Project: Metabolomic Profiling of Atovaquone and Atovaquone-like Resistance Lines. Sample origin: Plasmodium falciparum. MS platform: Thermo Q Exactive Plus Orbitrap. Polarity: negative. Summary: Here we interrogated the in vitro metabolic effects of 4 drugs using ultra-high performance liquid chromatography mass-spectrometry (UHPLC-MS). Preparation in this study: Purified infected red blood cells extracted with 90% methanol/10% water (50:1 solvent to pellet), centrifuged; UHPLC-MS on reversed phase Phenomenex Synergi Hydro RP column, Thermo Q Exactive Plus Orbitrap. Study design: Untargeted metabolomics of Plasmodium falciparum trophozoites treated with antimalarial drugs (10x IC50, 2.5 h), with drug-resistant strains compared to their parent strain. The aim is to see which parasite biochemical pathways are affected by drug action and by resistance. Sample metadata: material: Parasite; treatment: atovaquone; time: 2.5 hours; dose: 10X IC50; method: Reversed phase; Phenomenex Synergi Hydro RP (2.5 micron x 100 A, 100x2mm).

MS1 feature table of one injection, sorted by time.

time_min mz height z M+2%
20.16 443.386 1.9e5 1 -
20.16 408.276 1.2e5 1 -
20.19 262.181 1.0e5 - -
20.20 399.287 5.8e5 1 -
20.20 375.266 3.6e5 1 -
20.20 339.266 2.3e5 1 -
20.20 297.153 2.1e5 1 -
20.20 466.365 1.3e5 1 -
20.20 465.298 1.2e5 1 -
20.22 437.339 3.5e5 1 -
20.22 335.211 1.2e5 - -
20.22 320.224 1.2e5 1 -
20.24 407.263 9.0e4 - -
20.25 408.259 2.1e5 - -
20.25 465.334 2.0e5 1 -
20.26 405.314 1.7e5 1 -
20.28 280.192 2.4e5 1 -
20.28 423.287 1.1e5 1 -
20.29 340.213 3.3e5 1 -
20.29 397.308 2.2e5 1 -
20.29 433.308 1.1e5 1 -
20.29 462.305 8.9e4 - -
20.30 269.212 3.9e5 1 -
20.30 419.293 1.9e5 1 -
20.30 457.402 1.3e5 1 -
20.30 298.239 1.2e5 1 -
20.31 254.249 2.2e5 1 -
20.31 463.301 1.8e5 1 -
20.32 359.256 4.3e5 1 -
20.32 447.323 1.5e5 1 -
20.33 518.960 5.0e5 - -
20.33 519.462 1.1e5 - -
20.34 481.401 1.8e5 1 -
20.36 477.334 1.6e5 1 -
20.38 346.260 6.9e5 1 -
20.38 355.297 6.5e5 1 -
20.38 415.355 5.1e5 1 -
20.38 298.203 2.3e5 1 -
20.38 414.334 1.0e5 - -
20.39 438.359 5.7e5 1 4
20.39 401.258 1.8e5 1 34
20.41 309.175 4.6e5 1 -
20.42 389.282 1.3e5 1 -
20.43 339.302 9.2e4 - -
20.44 427.282 2.6e5 1 -
20.44 421.308 1.9e5 - -
20.45 471.381 3.0e5 1 -
20.45 328.250 2.5e5 1 -
20.46 325.286 4.9e5 1 -
20.46 391.274 4.0e5 1 32
20.46 271.228 3.9e5 1 -
20.46 676.164 1.7e5 1 -
20.46 279.164 1.6e5 - -
20.46 498.428 1.4e5 1 -
20.46 413.339 1.4e5 1 -
20.46 487.249 1.1e5 1 -
20.48 361.263 2.3e5 1 31
20.48 418.293 1.3e5 - -
20.48 412.271 1.2e5 1 -
20.48 443.350 9.7e4 1 -
20.49 386.292 3.9e5 1 -
20.51 311.169 5.5e5 1 4
20.51 411.324 1.4e5 1 -
20.52 441.334 2.8e5 1 -
20.52 473.396 1.7e5 1 -
20.52 457.402 1.2e5 1 -
20.54 543.959 1.4e5 - -
20.55 497.335 9.0e4 1 -
20.56 481.402 2.9e5 1 -
20.56 353.201 2.6e5 1 -
20.56 361.271 9.4e4 1 -
20.57 365.281 3.3e5 1 -
20.57 421.381 2.4e5 1 -
20.57 451.355 2.3e5 1 -
20.57 467.349 1.8e5 1 -
20.58 399.323 3.9e5 1 -
20.58 466.366 1.3e5 1 -
20.59 449.303 4.0e5 1 -
20.59 293.187 2.6e5 1 -
20.60 345.276 4.1e5 1 -
20.61 413.375 3.8e5 1 -
20.61 399.360 3.2e5 1 -
20.63 258.207 2.7e5 1 -
20.63 376.322 9.2e4 1 -
20.64 359.256 2.0e5 1 -
20.64 397.227 1.4e5 1 -
20.65 476.320 4.6e5 - -
20.65 433.309 4.6e5 1 16
20.65 475.262 1.3e5 1 -
20.65 453.296 1.2e5 1 -
20.65 407.269 1.0e5 - -
20.65 743.592 9.3e4 1 -
20.65 432.313 9.2e4 - -
20.66 334.239 2.2e5 1 -
20.66 568.506 1.1e5 - -
20.67 415.355 4.5e5 1 -
20.67 428.314 4.1e5 1 -
20.67 510.428 8.9e4 1 -
20.68 407.328 1.3e5 1 -
20.69 367.297 1.1e5 1 -
20.70 390.248 2.3e5 1 -
20.71 296.223 2.2e5 1 -
20.71 389.252 1.2e5 - -
20.72 794.952 5.9e5 1 -
20.72 342.265 1.2e5 1 -
20.73 405.289 1.1e5 1 29
20.74 317.251 2.3e5 - -
20.75 443.386 6.4e5 1 4
20.75 250.145 4.0e5 1 -
20.75 324.255 1.3e5 1 -
20.75 337.237 1.3e5 1 -
20.76 413.303 2.9e5 1 -
20.77 483.381 1.7e5 1 -
20.79 378.338 1.1e5 1 -
20.80 293.179 6.1e5 1 5
20.80 400.307 3.2e5 1 -
20.80 662.585 1.2e5 1 -
20.81 388.268 4.9e5 1 36
20.81 567.486 4.3e5 1 7
20.81 365.243 3.6e5 1 -
20.81 429.370 2.2e5 1 -
20.81 354.265 1.7e5 1 -
20.81 510.391 9.7e4 1 -
20.82 512.444 2.9e5 1 -
20.82 344.260 2.2e5 - -
20.83 325.185 5.4e5 1 5
20.83 596.574 4.8e5 1 6
20.83 428.350 4.2e5 1 -
20.84 568.470 2.4e5 1 -
20.85 457.402 4.3e5 1 4
20.85 433.357 9.7e4 1 25
20.86 397.380 1.3e5 1 -
20.87 330.229 1.1e5 - -
20.87 372.276 9.6e4 1 -
20.88 355.297 2.8e5 1 -
20.88 500.407 9.1e4 1 -
20.89 653.302 4.8e5 1 8
20.89 397.308 4.3e5 1 -
20.89 481.402 2.7e5 1 -
20.89 337.287 1.0e5 1 -
20.90 270.208 1.9e5 1 -
20.94 415.355 4.5e5 1 -
20.94 519.399 4.1e5 1 4
20.94 475.393 3.4e5 1 13
20.94 518.403 2.0e5 - -
20.94 495.379 1.0e5 1 -
20.95 484.376 1.1e5 - -
20.96 281.174 1.0e5 1 -
20.98 369.276 1.7e5 1 -
20.98 271.228 1.1e5 1 -
20.98 261.188 9.6e4 - -
21.00 844.948 1.7e5 1 -
21.02 575.462 1.4e5 - -
21.02 493.329 1.2e5 1 -
21.03 443.386 4.7e5 1 4
21.03 378.248 3.1e5 1 -
21.03 334.241 2.1e5 1 18
21.03 299.234 2.0e5 1 -
21.03 377.252 1.7e5 1 34
21.03 531.455 1.5e5 1 14
21.04 433.309 2.0e5 1 9
21.04 477.316 1.2e5 1 -
21.05 510.428 9.4e4 1 -
21.06 469.365 2.0e5 1 -
21.07 345.282 1.7e5 1 -
21.09 432.385 1.1e5 1 -
21.10 297.244 2.8e5 1 -
21.10 672.189 1.7e5 - -
21.10 644.194 9.4e4 1 -
21.11 632.174 5.7e5 1 -
21.11 337.206 3.0e5 1 -
21.11 339.302 1.2e5 1 -
21.12 469.402 1.2e5 1 -
21.13 811.533 2.1e5 1 -
21.13 648.196 1.2e5 - -
21.13 371.328 9.2e4 1 -
21.13 427.318 9.2e4 1 -
21.13 290.176 9.0e4 1 -
21.14 269.212 1.6e5 1 -
21.14 474.397 1.3e5 - -
21.15 475.393 5.4e5 1 4
21.15 495.379 1.0e5 1 -
21.16 307.195 1.5e5 1 -
21.17 634.169 1.4e5 - -
21.17 479.384 1.0e5 - -
21.17 509.363 9.6e4 1 -
21.18 519.400 5.3e5 1 4
21.18 339.200 3.5e5 1 5
21.18 518.403 2.6e5 - -
21.18 835.535 2.5e5 - -
21.18 471.381 2.0e5 1 -
21.18 487.262 1.1e5 1 -
21.18 489.278 1.1e5 1 -
21.19 747.519 4.9e5 - -
21.19 632.484 1.1e5 1 -
21.20 299.259 2.7e5 1 -
21.20 528.475 1.3e5 1 -
21.20 522.284 1.2e5 1 -
21.20 626.385 1.0e5 1 -
21.22 554.454 1.4e5 1 -
